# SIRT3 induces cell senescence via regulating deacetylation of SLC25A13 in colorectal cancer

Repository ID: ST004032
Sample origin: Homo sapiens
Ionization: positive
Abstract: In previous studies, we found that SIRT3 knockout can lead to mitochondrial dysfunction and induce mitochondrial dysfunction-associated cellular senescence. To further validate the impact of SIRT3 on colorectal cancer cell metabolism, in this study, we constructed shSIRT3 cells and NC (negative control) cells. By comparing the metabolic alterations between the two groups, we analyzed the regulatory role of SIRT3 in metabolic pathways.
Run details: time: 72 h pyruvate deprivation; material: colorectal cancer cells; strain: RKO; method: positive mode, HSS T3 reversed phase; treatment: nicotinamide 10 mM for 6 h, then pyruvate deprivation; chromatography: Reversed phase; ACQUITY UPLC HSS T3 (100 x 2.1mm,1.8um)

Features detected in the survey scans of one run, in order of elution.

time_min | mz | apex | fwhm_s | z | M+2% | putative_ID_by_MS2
11.31 | 522.3534 | 1.4e8 | 18 | 1 | 5 | LPC 18:1, C26H52NO7P [M+H]+
11.31 | 544.3348 | 7.7e6 | 17 | 1 | 4 | LPC 18:1, C26H52NO7P [M+Na]+
11.31 | 158.1533 | 5.4e6 | 5 | 1 | - | C9H20NO+
11.35 | 83.0607 | 2.9e7 | 7 | - | - |
11.37 | 297.1318 | 9.4e6 | 5 | 1 | - | C15H21O6+
11.38 | 84.0811 | 2.8e7 | 7 | - | - |
11.41 | 358.3661 | 2.4e7 | 5 | 1 | - | C22H48NO2+
11.43 | 307.2616 | 1.5e7 | 8 | 1 | 2 |
11.44 | 480.3426 | 7.9e6 | 16 | 1 | - | C24H51NO6P+
11.47 | 83.0607 | 3.1e7 | 14 | - | - |
11.49 | 468.3065 | 3.1e7 | 5 | 1 | - | LPC 14:0, C22H46NO7P [M+H]+
11.52 | 500.2748 | 7.1e6 | 5 | 1 | - | LPE 20:5, C25H42NO7P [M+H]+
11.55 | 327.0065 | 2.2e7 | 5 | 1 | 98 |
11.55 | 426.2593 | 1.8e7 | 4 | 1 | 4 |
11.55 | 331.0004 | 7.0e6 | 5 | 1 | 11 |
11.55 | 98.9842 | 6.9e6 | 4 | - | - |
11.56 | 147.0910 | 1.8e7 | 96 | - | - | C9H11N2+
11.56 | 265.2513 | 6.8e6 | 10 | 1 | - | C18H33O+
11.56 | 431.2043 | 6.0e6 | 4 | 1 | - | C24H31O7+
11.56 | 297.1318 | 5.6e6 | 5 | - | - | C15H21O6+
11.58 | 357.2981 | 2.5e7 | 10 | 1 | 3 | MG 18:1, C21H40O4 [M+H]+
11.58 | 339.2877 | 8.5e6 | 11 | 1 | - | C21H39O3+
11.61 | 376.2576 | 1.6e8 | 5 | 1 | 3 |
11.61 | 393.2840 | 7.6e7 | 5 | 1 | 3 |
11.61 | 421.3152 | 6.9e7 | 5 | 1 | 3 |
11.61 | 398.2395 | 6.6e7 | 4 | 1 | 3 |
11.61 | 773.4893 | 1.2e7 | 4 | 1 | 12 |
11.61 | 768.5343 | 7.0e6 | 3 | 1 | - |
11.62 | 490.2880 | 7.5e6 | 5 | 1 | - | LPC 14:0, C22H46NO7P [M+Na]+
11.64 | 468.3065 | 1.7e8 | 5 | 1 | 4 | LPC 14:0, C22H46NO7P [M+H]+
11.64 | 452.2749 | 2.9e7 | 5 | 1 | 3 | LPE 16:1, C21H42NO7P [M+H]+
11.64 | 540.4232 | 1.9e7 | 4 | 1 | - |
11.65 | 415.2094 | 1.7e8 | 4 | 1 | 4 |
11.65 | 432.2359 | 4.2e7 | 4 | 1 | 4 |
11.65 | 119.0851 | 1.3e7 | 5 | 1 | - |
11.67 | 460.2671 | 3.1e7 | 4 | 1 | 5 |
11.67 | 437.1912 | 3.0e7 | 5 | 1 | 4 |
11.67 | 453.1650 | 7.9e6 | 4 | 1 | - |
11.68 | 84.0810 | 3.2e7 | 47 | - | - | C5H10N+
11.68 | 482.3583 | 1.1e7 | 15 | 1 | 5 | LPC O-16:0, C24H52NO6P [M+H]+
11.70 | 215.1567 | 2.2e7 | 4 | 1 | 4 |
11.73 | 154.9895 | 1.3e7 | 26 | 1 | - |
11.73 | 516.3037 | 7.9e6 | 5 | 1 | - |
11.77 | 452.2751 | 1.0e8 | 5 | 1 | 3 | LPE 16:1, C21H42NO7P [M+H]+
11.80 | 154.9895 | 1.5e7 | 9 | - | - |
11.86 | 494.3219 | 3.1e8 | 6 | 1 | 4 |
11.86 | 516.3036 | 2.1e7 | 6 | 1 | 3 |
11.86 | 274.6238 | 7.9e6 | 6 | 2 | - |
11.88 | 502.2903 | 3.6e7 | 5 | 1 | - |
11.88 | 124.0866 | 6.8e6 | 40 | - | - | C6H10N3+
11.89 | 243.2545 | 7.0e6 | 6 | 2 | - |
11.89 | 480.3426 | 6.7e6 | 21 | 1 | - | C24H51NO6P+
11.91 | 526.2903 | 1.9e7 | 4 | 1 | - | LPE 22:6, C27H44NO7P [M+H]+
11.98 | 520.3374 | 1.4e7 | 6 | 1 | - | LPC 18:2, C26H50NO7P [M+H]+
12.00 | 478.2907 | 2.1e7 | 6 | 1 | - |
12.00 | 568.3370 | 9.5e6 | 6 | 1 | 6 | LPC 22:6, C30H50NO7P [M+H]+
12.00 | 528.3061 | 7.6e6 | 5 | 1 | - | LPE 22:5, C27H46NO7P [M+H]+
12.01 | 568.4543 | 1.0e7 | 4 | 1 | - |
12.03 | 174.1270 | 7.9e6 | 3 | - | - | 2,2,4-Trimethyl-1,2-dihydroquinoline, C12H15N [M+H]+
12.03 | 228.1948 | 6.6e6 | 11 | 1 | - | C13H26NO2+
12.03 | 226.1790 | 5.6e6 | 11 | 1 | - | C13H24NO2+
12.09 | 182.9844 | 6.4e6 | 10 | - | - |
12.10 | 98.5121 | 1.3e7 | 11 | - | - |
12.10 | 544.3373 | 8.0e6 | 8 | 1 | - | LPC 20:4, C28H50NO7P [M+H]+
12.11 | 482.3221 | 7.2e7 | 12 | 1 | 4 |
12.11 | 528.3060 | 6.9e6 | 5 | - | - | LPE 22:5, C27H46NO7P [M+H]+
12.11 | 89.5069 | 6.8e6 | 12 | - | - |
12.11 | 149.0227 | 5.3e6 | 4 | - | - |
12.13 | 288.1977 | 8.6e6 | 6 | 1 | 4 |
12.14 | 466.2907 | 1.2e7 | 5 | 1 | - |
12.14 | 280.2621 | 7.5e6 | 6 | 1 | - |
12.16 | 111.0201 | 2.1e7 | 16 | - | - |
12.16 | 112.0178 | 7.7e6 | 16 | - | - |
12.17 | 520.3375 | 3.1e7 | 8 | 1 | - | LPC 18:2, C26H50NO7P [M+H]+
12.17 | 703.5710 | 6.0e6 | 16 | 1 | 16 |
12.19 | 760.5812 | 1.1e8 | 20 | 1 | 11 | PC 34:1, C42H82NO8P [M+H]+
12.19 | 732.5501 | 6.8e7 | 20 | 1 | - |
12.19 | 758.5654 | 4.6e7 | 34 | 1 | - | PC 34:2, C42H80NO8P [M+H]+
12.19 | 786.5964 | 4.0e7 | 21 | 1 | 14 | PC 36:2, C44H84NO8P [M+H]+
12.19 | 454.2906 | 2.4e7 | 5 | 1 | 4 | LPE 16:0, C21H44NO7P [M+H]+
12.19 | 734.5645 | 2.3e7 | 20 | 1 | 12 |
12.19 | 718.5705 | 2.1e7 | 35 | 1 | 15 | PC O-32:1, C40H80NO7P [M+H]+
12.19 | 200.2000 | 1.5e7 | 4 | 1 | - |
12.19 | 706.5344 | 1.3e7 | 18 | 1 | 11 | PC 30:0, C38H76NO8P [M+H]+
12.19 | 744.5495 | 9.4e6 | 17 | 1 | - |
12.19 | 746.5646 | 9.3e6 | 19 | 1 | 13 |
12.19 | 750.5384 | 7.0e6 | 19 | - | - |
12.19 | 836.5392 | 6.5e6 | 15 | 1 | 16 | PS 40:6, C46H78NO10P [M+H]+
12.19 | 718.5345 | 6.3e6 | 16 | 1 | - |
12.19 | 730.5346 | 6.0e6 | 21 | 1 | - | PC 32:2, C40H76NO8P [M+H]+
12.19 | 424.2799 | 5.7e6 | 5 | 1 | - |
12.19 | 794.6005 | 5.5e6 | 23 | 1 | 21 | PC O-38:5, C46H84NO7P [M+H]+
12.19 | 768.5855 | 5.3e6 | 35 | 1 | 24 |
12.20 | 784.5806 | 1.4e7 | 25 | 1 | - |
12.20 | 724.5235 | 7.9e6 | 19 | 1 | 21 |
12.21 | 147.0910 | 9.8e7 | 9 | - | - | C9H11N2+
12.21 | 437.3715 | 5.3e6 | 3 | 1 | - |
12.26 | 148.0862 | 1.2e7 | 10 | 1 | - |
12.26 | 504.3059 | 9.7e6 | 6 | 1 | - |
12.27 | 508.3375 | 1.2e7 | 18 | - | - |
12.29 | 147.0910 | 1.0e8 | 17 | 1 | 1 | C9H11N2+
12.29 | 84.0810 | 1.1e7 | 8 | - | - |
12.29 | 244.1895 | 7.3e6 | 6 | 1 | - | C13H26NO3+
12.30 | 228.1947 | 1.4e7 | 6 | 1 | - | C13H26NO2+
12.30 | 136.1115 | 8.0e6 | 16 | - | - | C9H14N+
12.30 | 226.1790 | 7.1e6 | 6 | 1 | - | C13H24NO2+
12.31 | 334.3087 | 3.0e7 | 10 | 1 | 2 |
12.31 | 282.2777 | 1.1e7 | 9 | 1 | - |
12.37 | 454.2907 | 6.2e7 | 7 | 1 | 3 | LPE 16:0, C21H44NO7P [M+H]+
12.37 | 84.0810 | 7.6e6 | 11 | - | - |
12.40 | 480.3063 | 2.3e7 | 8 | 1 | 2 | LPE 18:1, C23H46NO7P [M+H]+
12.40 | 298.2725 | 5.9e6 | 4 | 1 | - |
12.42 | 399.2486 | 1.6e7 | 4 | 1 | - | C18H39O7P [M+H]+
12.42 | 421.2303 | 1.1e7 | 4 | - | - | C18H39NaO7P+
12.42 | 391.2821 | 1.0e7 | 8 | 1 | 4 |
12.43 | 150.1271 | 5.8e6 | 29 | - | - | C10H16N+
12.46 | 89.5069 | 5.4e6 | 10 | - | - |
12.49 | 279.1576 | 9.2e7 | 4 | 1 | - |
12.49 | 149.0226 | 8.2e7 | 4 | 1 | - |
12.49 | 344.2600 | 2.1e7 | 39 | - | - | C19H38NO2S+
12.49 | 190.0489 | 1.0e7 | 4 | 1 | - |
12.49 | 205.0850 | 6.8e6 | 4 | 1 | - | C12H13O3+
12.53 | 782.5629 | 6.4e7 | 4 | 1 | - | C42H82NNaO8P+
12.53 | 754.5318 | 3.4e7 | 5 | 1 | - |
12.53 | 808.5784 | 2.5e7 | 5 | 1 | 17 |
12.53 | 780.5472 | 2.5e7 | 5 | 1 | - |
12.53 | 756.5471 | 1.4e7 | 4 | 1 | - |
12.53 | 518.3193 | 1.2e7 | 4 | 1 | - | C24H50NNaO7P+
12.53 | 740.5522 | 1.1e7 | 5 | 1 | 20 |
12.53 | 496.3374 | 1.1e7 | 7 | 1 | 6 | LPC 16:0, C24H50NO7P [M+H]+
12.53 | 806.5630 | 8.4e6 | 5 | 1 | - |
12.53 | 728.5164 | 6.7e6 | 4 | 1 | - |
12.53 | 768.5473 | 6.5e6 | 6 | 1 | - |
12.58 | 226.1579 | 1.3e8 | 4 | 1 | 1 | C16H20N+
12.59 | 98.5121 | 8.4e6 | 4 | - | - |
12.59 | 298.2726 | 6.1e6 | 5 | 1 | - |
12.61 | 136.1115 | 9.2e6 | 55 | - | - | C9H14N+
12.61 | 150.1271 | 6.0e6 | 13 | - | - | C10H16N+
12.62 | 122.0961 | 2.9e7 | 64 | 1 | 1 | C8H12N+
12.62 | 108.0807 | 1.1e7 | 72 | - | - |
12.64 | 270.2777 | 1.1e7 | 5 | 1 | - | C17H36NO+
12.70 | 110.0199 | 2.0e8 | 7 | 1 | 2 |
12.70 | 182.9844 | 3.7e7 | 5 | 1 | 9 |
12.70 | 154.9895 | 3.6e7 | 6 | 1 | 2 |
12.70 | 98.5121 | 2.9e7 | 5 | - | - |
12.70 | 205.0162 | 2.5e7 | 6 | 1 | 5 |
12.70 | 89.5069 | 1.7e7 | 7 | - | - |
12.70 | 110.5216 | 1.7e7 | 7 | - | - |
12.70 | 109.0223 | 1.3e7 | 7 | 1 | 6 |
12.70 | 138.9947 | 8.6e6 | 5 | 1 | 4 |
12.70 | 130.5329 | 7.3e6 | 7 | - | - |
12.70 | 139.9873 | 5.4e6 | 16 | 1 | 39 |
12.71 | 298.3090 | 1.2e7 | 8 | 1 | - | C19H40NO+
12.71 | 105.0423 | 8.5e6 | 7 | 1 | - |
12.71 | 104.1070 | 7.0e6 | 7 | 1 | - |
12.71 | 169.9766 | 5.5e6 | 6 | - | - |
12.71 | 90.9768 | 5.4e6 | 5 | - | - |
12.82 | 303.2302 | 9.7e6 | 4 | 1 | - |
12.87 | 284.2933 | 9.0e6 | 11 | 1 | - | C18H38NO+
12.87 | 150.1271 | 5.4e6 | 10 | - | - | C10H16N+
12.91 | 124.0866 | 1.0e8 | 29 | 1 | - | C6H10N3+
12.94 | 280.2621 | 1.7e7 | 5 | 1 | 2 |
12.94 | 256.2622 | 1.3e7 | 15 | 1 | 1 |
12.99 | 310.3089 | 6.9e7 | 6 | 1 | 3 |
12.99 | 336.3243 | 1.1e7 | 5 | 1 | - |
12.99 | 372.2911 | 6.8e6 | 58 | 1 | 4 | C21H42NO2S+
13.00 | 329.2458 | 6.9e6 | 4 | 1 | - | C22H33O2+
13.02 | 150.1271 | 5.6e6 | 19 | 1 | - | C10H16N+
13.07 | 148.0862 | 9.1e6 | 8 | - | - |
13.07 | 83.0607 | 6.0e6 | 10 | - | - |
13.13 | 300.2881 | 6.3e6 | 5 | 1 | - |
13.18 | 305.2458 | 7.4e6 | 5 | 1 | - |
13.19 | 339.3434 | 1.8e8 | 11 | - | - |
13.21 | 782.5626 | 2.4e7 | 7 | 1 | - | C42H82NNaO8P+
13.21 | 754.5315 | 1.1e7 | 7 | 1 | - |
13.21 | 780.5469 | 8.0e6 | 7 | 1 | - | C42H80NO8P [M+Na]+
13.21 | 144.9815 | 7.6e6 | 7 | - | - |
13.24 | 338.3399 | 7.6e8 | 11 | - | - | C22H44NO+
13.24 | 336.3244 | 8.6e7 | 7 | 1 | 4 |
13.24 | 340.3466 | 2.0e7 | 11 | 1 | - |
13.24 | 321.3136 | 6.6e6 | 11 | 1 | - | C22H41O+
13.26 | 481.3111 | 2.0e7 | 5 | 1 | - |
13.26 | 326.3037 | 1.3e7 | 6 | 1 | 3 |
13.26 | 144.9815 | 8.8e6 | 8 | - | - |
13.26 | 316.2289 | 6.0e6 | 7 | 1 | 5 | C17H34NO2S+
13.29 | 282.2202 | 8.6e6 | 5 | 1 | - |
13.29 | 105.0423 | 5.7e6 | 12 | 1 | - |
13.30 | 148.0862 | 8.4e6 | 17 | - | - |
13.35 | 782.5627 | 2.4e7 | 5 | 1 | - | C42H82NNaO8P+
13.35 | 754.5316 | 1.1e7 | 6 | 1 | - |
13.35 | 808.5783 | 1.1e7 | 5 | - | - | C44H84NNaO8P+
13.35 | 780.5471 | 7.8e6 | 5 | - | - |
13.40 | 256.2622 | 3.3e7 | 5 | 1 | - |
13.41 | 147.0910 | 1.0e8 | 56 | - | - | C9H11N2+
13.41 | 148.0861 | 8.7e6 | 7 | - | - |
13.41 | 144.9815 | 7.9e6 | 21 | - | - |
13.43 | 282.2202 | 4.9e7 | 4 | 1 | - | C20H28N+
13.43 | 83.0607 | 6.1e6 | 5 | - | - |
13.46 | 111.0200 | 1.3e9 | 3 | - | - |
13.46 | 139.9871 | 5.5e8 | 3 | - | - |
13.46 | 112.0175 | 5.0e8 | 3 | - | - |
13.46 | 184.9845 | 3.4e8 | 3 | - | - |
13.46 | 131.5329 | 2.2e8 | 3 | - | - |
13.46 | 141.9826 | 2.0e8 | 3 | - | - |
13.46 | 186.9799 | 1.3e8 | 3 | - | - |
13.46 | 109.5215 | 1.3e8 | 3 | - | - |
13.46 | 90.5069 | 1.1e8 | 3 | - | - |
13.46 | 111.5214 | 1.1e8 | 3 | - | - |
13.46 | 132.5306 | 8.7e7 | 3 | - | - |
13.46 | 207.0164 | 8.2e7 | 3 | - | - |
13.46 | 113.0163 | 7.3e7 | 4 | - | - |
13.46 | 111.5190 | 3.2e7 | 4 | - | - |
13.46 | 209.0118 | 3.0e7 | 3 | - | - |
13.46 | 99.5121 | 2.7e7 | 4 | - | - |
13.46 | 282.2776 | 6.4e6 | 4 | 1 | - |
13.46 | 224.1270 | 5.3e6 | 10 | 1 | - | C12H18NO3+
13.47 | 181.0135 | 8.5e7 | 3 | - | - |
13.47 | 183.0090 | 3.5e7 | 3 | - | - |
13.47 | 226.0109 | 2.5e7 | 3 | 1 | - |
13.47 | 496.3374 | 1.8e7 | 3 | 1 | - |
13.47 | 223.9872 | 1.5e7 | 4 | - | - |
13.47 | 153.9926 | 1.2e7 | 4 | - | - |
13.47 | 118.0859 | 6.0e6 | 3 | - | - |
13.49 | 480.3064 | 1.5e8 | 3 | 1 | 4 | LPE 18:1, C23H46NO7P [M+H]+
13.49 | 111.0390 | 3.4e7 | 3 | - | - |
13.49 | 438.2957 | 3.0e7 | 5 | 1 | 3 |
13.49 | 120.0252 | 2.7e7 | 5 | - | - |
13.49 | 89.5068 | 2.7e7 | 3 | - | - |
13.49 | 205.0162 | 2.4e7 | 6 | 1 | - |
13.49 | 84.0811 | 2.4e7 | 13 | - | - | C5H10N+
13.49 | 454.2905 | 1.6e7 | 4 | - | - | LPE 16:0, C21H44NO7P [M+H]+
13.49 | 267.6161 | 1.3e7 | 7 | 2 | - |
13.49 | 466.3271 | 1.1e7 | 4 | 1 | - |
13.49 | 121.0230 | 8.5e6 | 5 | - | - |
13.49 | 195.9926 | 6.9e6 | 14 | - | - |
13.49 | 280.1432 | 5.4e6 | 3 | - | - |
13.49 | 836.5390 | 5.3e6 | 5 | 1 | - |
13.50 | 154.9895 | 1.4e8 | 3 | - | - |
13.50 | 130.5212 | 7.7e6 | 8 | - | - |
13.52 | 138.9947 | 1.6e7 | 12 | 1 | - |
13.52 | 165.9822 | 1.0e7 | 14 | 1 | 11 |
13.52 | 130.5329 | 9.2e6 | 14 | - | - |
13.52 | 224.0106 | 7.8e6 | 14 | 1 | - |
13.53 | 89.5069 | 3.2e7 | 14 | - | - |
13.53 | 110.5216 | 3.0e7 | 15 | - | - |
13.53 | 169.9766 | 1.5e7 | 47 | - | - |
13.54 | 110.0199 | 3.5e8 | 16 | - | - |
13.54 | 182.9844 | 7.8e7 | 15 | 1 | - |
13.54 | 83.0607 | 3.2e7 | 19 | 1 | - |
13.54 | 109.0223 | 2.5e7 | 15 | 1 | - |
13.54 | 196.0159 | 2.0e7 | 14 | - | - |
13.56 | 154.9895 | 1.7e8 | 4 | - | - |
13.57 | 152.9943 | 1.1e7 | 17 | - | - |
13.60 | 98.5121 | 6.6e7 | 14 | - | - |
13.60 | 155.9929 | 8.4e6 | 17 | - | - |
13.60 | 141.9579 | 7.6e6 | 17 | 1 | - |
13.61 | 113.9635 | 3.2e7 | 14 | 1 | - |
13.71 | 84.0810 | 1.5e7 | 13 | - | - | C5H10N+
13.83 | 282.9090 | 1.9e7 | 9 | - | - |
13.86 | 154.9895 | 6.3e7 | 17 | - | - |
13.86 | 84.0447 | 5.7e6 | 19 | - | - |
13.91 | 199.9870 | 1.5e7 | 41 | 1 | - |
13.92 | 98.5122 | 2.0e7 | 6 | - | - |
14.06 | 113.9635 | 1.7e7 | 43 | - | - |
14.08 | 171.9922 | 1.4e7 | 46 | 1 | - |
14.20 | 84.0811 | 2.5e7 | 17 | - | - | C5H10N+
14.30 | 84.0811 | 2.8e7 | 7 | - | - |
14.49 | 84.0811 | 3.7e7 | 17 | - | - |
14.58 | 113.9635 | 1.0e7 | 13 | - | - |
14.64 | 84.0447 | 8.7e6 | 48 | - | - |
14.69 | 84.0811 | 4.0e7 | 10 | - | - |
14.89 | 84.0810 | 3.9e7 | 14 | - | - |
